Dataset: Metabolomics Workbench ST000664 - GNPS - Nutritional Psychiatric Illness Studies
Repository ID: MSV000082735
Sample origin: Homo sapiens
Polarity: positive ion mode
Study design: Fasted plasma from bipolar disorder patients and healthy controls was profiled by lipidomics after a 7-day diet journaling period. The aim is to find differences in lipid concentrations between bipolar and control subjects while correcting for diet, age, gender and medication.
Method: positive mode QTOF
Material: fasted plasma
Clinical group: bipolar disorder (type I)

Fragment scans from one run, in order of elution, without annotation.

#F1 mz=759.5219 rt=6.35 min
86.0979 425
125.0002 950
184.0732 10000
184.8502 420
184.9629 562
185.0756 3359
496.3374 270
497.3416 475
576.5041 281
757.1332 1842

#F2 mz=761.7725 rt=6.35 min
125.0001 333
184.0736 10000
185.0765 5059
186.0780 3902
187.0820 619
759.1343 612
759.5671 278

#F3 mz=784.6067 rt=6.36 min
124.9998 398
184.0731 10000
185.0763 3829
186.0775 1602
782.0542 691

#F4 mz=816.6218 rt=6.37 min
184.0736 1525
758.5665 10000
816.6199 1378

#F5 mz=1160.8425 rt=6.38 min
184.0726 1558
526.3271 202
597.4678 225
597.4948 202
622.4856 337
721.4753 846
722.4792 581
745.4868 299
746.4865 355
758.5666 10000
759.5714 3315
760.5799 239
780.5489 7847
781.5496 4910
782.5656 5747
783.5393 246
783.5706 1654
804.5449 4448
805.5461 2286
806.5654 806
808.5756 277
1160.8403 5508

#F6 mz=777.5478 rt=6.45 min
184.0731 565
185.0752 107
419.2577 100
443.2584 98
478.3271 1171
502.3283 1432
503.3263 166
575.5036 596
576.4993 92
605.5609 103
637.4279 101
649.4235 459
649.9132 109
664.2676 181
737.4286 108
737.4552 179
747.5740 90
758.5678 581
759.5616 178
760.5596 112
760.5883 153
777.5406 10000

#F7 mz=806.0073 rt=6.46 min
184.0728 10000
185.0749 567
601.5212 269
622.4832 250
623.4984 1218
747.4885 1443
747.5656 623
758.5553 364
759.5679 637
760.5730 326
784.5797 6436
785.5847 8306
786.5897 3337

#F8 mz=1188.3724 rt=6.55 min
184.0728 890
758.5688 376
772.5855 396
773.5782 374
784.5817 10000
785.5859 2717
786.5901 623
806.5651 1727
807.5637 1818
808.5794 4670
809.5855 652
1188.3624 1138

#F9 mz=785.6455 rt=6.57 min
86.0980 450
125.0002 1003
184.0730 10000
184.8498 272
184.9623 685
185.0756 3933
496.3380 243
497.3416 322
602.5189 308
783.0662 2168

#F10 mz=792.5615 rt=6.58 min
184.0732 10000
185.0758 203
607.5515 220
651.5323 2891
734.5668 212
758.5692 732
759.5712 558
782.5692 833
783.5707 684
784.5824 6255
785.5867 720
790.0392 306

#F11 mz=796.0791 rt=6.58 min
184.0731 10000
185.0756 226
623.5018 1038
624.5021 684
747.4937 1009
748.4911 702
766.5722 606
784.5841 7222
785.5844 6069
786.5885 299
790.5652 577
794.0223 247
796.0759 1149

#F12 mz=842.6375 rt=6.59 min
184.0734 1235
784.5815 10000
842.6364 1305

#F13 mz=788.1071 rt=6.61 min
125.0004 351
184.0728 10000
185.0759 3566
186.0776 2573
187.0809 394
601.5187 221
605.4879 336
729.4771 1639
772.5817 1593
773.5866 1976
774.5799 900
784.5763 1317
785.0633 333
785.5844 2040
786.5884 1375

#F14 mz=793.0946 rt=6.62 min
184.0729 2532
784.5811 10000
785.5822 904

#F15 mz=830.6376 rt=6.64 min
184.0726 1423
647.4966 1155
771.4847 1404
772.5802 10000

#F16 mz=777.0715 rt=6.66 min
184.0717 1796
185.0761 236
472.2414 285
530.5328 462
548.5358 217
570.5160 276
601.5299 237
636.5422 263
648.9441 334
718.5375 233
718.5738 1313
719.5640 404
719.5819 383
731.6025 292
734.5526 235
734.5825 324
735.5005 597
758.5649 223
759.5494 351
768.5680 289
773.5752 467
777.0625 10000

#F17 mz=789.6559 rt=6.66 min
184.0729 3086
606.4924 310
730.4814 1699
731.6029 10000
772.5806 439
784.5805 391

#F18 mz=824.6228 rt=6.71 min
184.0733 1868
766.5724 10000

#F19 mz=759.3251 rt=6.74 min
124.9994 242
184.0732 10000
185.0761 1944
186.0780 271
757.1332 257

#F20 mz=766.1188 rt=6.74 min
125.0002 243
184.0732 10000
526.3249 314
625.5159 5242
707.5038 289
760.5782 1093

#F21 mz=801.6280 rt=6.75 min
184.0733 2904
185.0749 709
186.0777 325
742.5612 318
742.5912 342
743.5724 10000
783.5630 223

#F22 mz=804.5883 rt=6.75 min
124.9983 69
184.0726 2003
478.3243 96
504.3431 89
605.5369 65
619.5604 117
621.4786 72
627.5229 66
663.5332 83
745.4418 80
745.4716 127
745.6060 175
746.5817 1194
760.5728 120
798.5480 145
801.9584 58
804.5841 10000

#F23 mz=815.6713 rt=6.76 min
184.0726 3455
185.0747 274
186.0773 256
630.5521 478
632.4859 249
756.4964 569
756.5123 563
757.6130 10000
797.6486 420

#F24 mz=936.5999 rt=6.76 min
184.0750 1198
742.5673 10000
936.6035 1564

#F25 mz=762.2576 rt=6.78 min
86.0975 267
125.0006 589
184.0731 10000
185.0762 4101
186.0782 1565
760.1385 520

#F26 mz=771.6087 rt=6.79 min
184.0730 2922
185.0760 466
186.0773 250
504.3444 147
577.5124 265
599.4982 734
723.4877 1220
760.5828 6826
761.5845 1005
762.5865 345
763.5941 307
771.5992 10000

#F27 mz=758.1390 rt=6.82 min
124.9994 242
184.0734 10000
185.0757 441

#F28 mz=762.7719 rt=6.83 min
86.0977 267
125.0002 644
184.0732 10000
185.0761 5713
186.0780 3170
497.3419 202
760.1396 1300

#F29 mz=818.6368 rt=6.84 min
184.0737 1632
760.5817 10000

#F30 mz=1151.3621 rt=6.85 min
184.0725 767
599.5003 294
723.4893 843
760.5838 8813
761.5854 1290
762.5849 218
782.5643 10000
783.5701 1163
784.5732 275
1151.3586 3325

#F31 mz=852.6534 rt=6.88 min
184.0730 1193
794.6036 10000
852.6545 1241

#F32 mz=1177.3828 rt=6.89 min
184.0728 1099
723.4986 280
758.5729 306
760.5780 10000
761.5873 2351
762.5801 334
762.6006 304
782.5615 1854
783.5699 1450
784.5609 282
784.5894 504
786.6019 1774
787.5984 352
798.5801 284
808.5765 1444
810.5961 1345
811.6013 692
832.5777 688
833.5801 611
834.5959 3591
835.6059 596
1177.3717 3237

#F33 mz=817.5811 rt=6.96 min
184.0739 467
343.1850 77
502.3246 367
506.3594 772
526.3279 541
603.5342 199
627.5316 176
632.5605 102
634.5306 124
651.5364 84
665.4553 89
675.4349 355
688.2695 71
758.4956 103
758.5243 106
759.5710 1135
765.4612 113
786.6046 193
788.6067 79
789.4716 158
810.5978 178
817.5717 10000

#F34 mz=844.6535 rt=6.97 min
184.0730 1271
786.5956 10000
844.6482 1465

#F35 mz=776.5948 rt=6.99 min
124.9991 52
184.0735 1294
185.0750 247
186.0798 111
361.2739 344
386.2777 75
387.2891 1989
390.2779 704
416.2922 305
464.3104 81
510.2945 132
635.5366 1024
718.5690 621
748.5750 92
749.5750 60
758.5374 81
767.5954 89
774.0691 58
776.5935 10000

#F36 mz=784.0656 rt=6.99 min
124.9981 284
184.0732 10000
185.0767 377
760.5842 322
761.5861 252
762.5811 204
782.5637 257

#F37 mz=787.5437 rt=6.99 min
86.0982 414
125.0004 950
184.0733 10000
184.8505 276
184.9628 596
185.0759 3612
524.3677 316
525.3731 469
604.5374 256
785.0769 2044

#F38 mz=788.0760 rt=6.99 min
86.0979 299
125.0002 646
184.0731 10000
185.0762 3076
186.0777 397
785.0716 466

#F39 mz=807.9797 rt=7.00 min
184.0730 5488
185.0770 507
625.5139 588
749.5053 699
786.5980 9517
787.6013 10000
788.6025 2512

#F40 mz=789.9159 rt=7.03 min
124.9997 311
184.0735 10000
185.0762 4493
186.0777 3104
187.0798 450
775.6028 283
786.5952 327
787.0702 587
787.6027 258

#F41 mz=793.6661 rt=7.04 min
184.0730 2043
185.0758 235
651.5328 739
652.5342 10000
734.5250 286
735.5649 353
758.5655 249
760.5803 489
782.5630 353
783.5886 419
784.5714 282
786.5990 890
787.5979 412

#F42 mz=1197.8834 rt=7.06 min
184.0733 771
786.5972 7695
787.5999 10000
788.6010 5493
789.6099 1106
808.5751 236
836.6106 288

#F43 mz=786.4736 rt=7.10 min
86.0980 415
125.0004 935
184.0732 10000
184.8502 305
184.9628 694
185.0691 258
185.1683 313
502.3288 283
506.3593 250
524.3693 806
603.5320 297
784.0742 2399

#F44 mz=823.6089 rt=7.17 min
184.0732 4765
185.0764 454
651.5320 1240
775.5232 1657
812.6103 10000
813.6110 674
813.6400 236
814.6125 484

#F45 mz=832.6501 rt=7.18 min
184.0730 1382
649.5142 804
773.5063 974
774.5975 10000

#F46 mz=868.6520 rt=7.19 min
184.0735 1104
810.5986 10000
868.6516 1877

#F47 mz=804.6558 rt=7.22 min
184.0730 1365
195.0357 267
253.0884 980
746.6024 10000
804.6514 1542

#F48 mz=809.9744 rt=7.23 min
124.9994 200
184.0730 10000
604.5352 324
626.5175 940
750.5081 1225
786.5991 369
787.6015 412
788.6013 346
789.6107 211

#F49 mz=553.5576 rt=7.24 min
252.2677 563
253.2711 533
264.2690 5483
265.2723 5952
282.2795 776
283.2827 1000
505.5175 435
517.5180 1641
535.5276 10000

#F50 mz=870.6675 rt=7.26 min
184.0741 1047
812.6139 10000
870.6664 1455

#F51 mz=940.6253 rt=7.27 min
184.0731 1187
371.0603 211
389.0654 274
746.6035 10000
812.6156 627
940.6255 1892

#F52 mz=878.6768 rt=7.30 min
184.0729 1024
820.6173 10000
878.6707 1519

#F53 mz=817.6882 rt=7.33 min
184.0736 2413
758.5117 200
759.5548 611
759.6335 10000

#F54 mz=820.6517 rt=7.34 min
184.0743 1558
762.5977 10000

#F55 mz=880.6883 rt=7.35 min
184.0734 1036
822.6334 10000
880.6841 1438

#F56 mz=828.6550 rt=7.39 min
184.0734 1613
385.2731 1133
444.3202 728
687.5718 339
770.6042 10000

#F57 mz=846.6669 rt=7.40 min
184.0738 1224
788.6138 10000
846.6601 1879

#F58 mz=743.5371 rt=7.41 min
164.0089 779
184.0738 1278
185.0738 258
262.2560 960
337.2720 483
364.3610 327
470.3490 416
580.5320 913
580.5585 282
584.5753 4141
600.6241 309
602.4999 408
602.5251 1600
602.5838 10000
682.5597 330
700.4762 331
700.4965 1521
725.5958 1048

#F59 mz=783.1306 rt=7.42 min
125.0041 278
184.0741 10000
185.0755 592
392.2898 345
584.5916 361
599.5586 548
600.5595 274
602.5730 550
641.5504 378
641.5738 347
642.5366 410
642.5739 599
723.5147 646
723.5641 335
759.6240 274
760.5781 1766
760.6415 206
762.6060 530
763.5906 413
764.6394 550
765.6515 344
781.6164 209

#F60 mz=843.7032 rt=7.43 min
184.0734 1938
785.6505 10000
843.7021 1447

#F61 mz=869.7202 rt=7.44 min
184.0737 1825
811.6659 10000
869.7155 1420

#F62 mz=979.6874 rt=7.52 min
184.0732 1338
785.6476 10000

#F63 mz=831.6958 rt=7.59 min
184.0735 3447
773.6515 9048
831.6935 10000
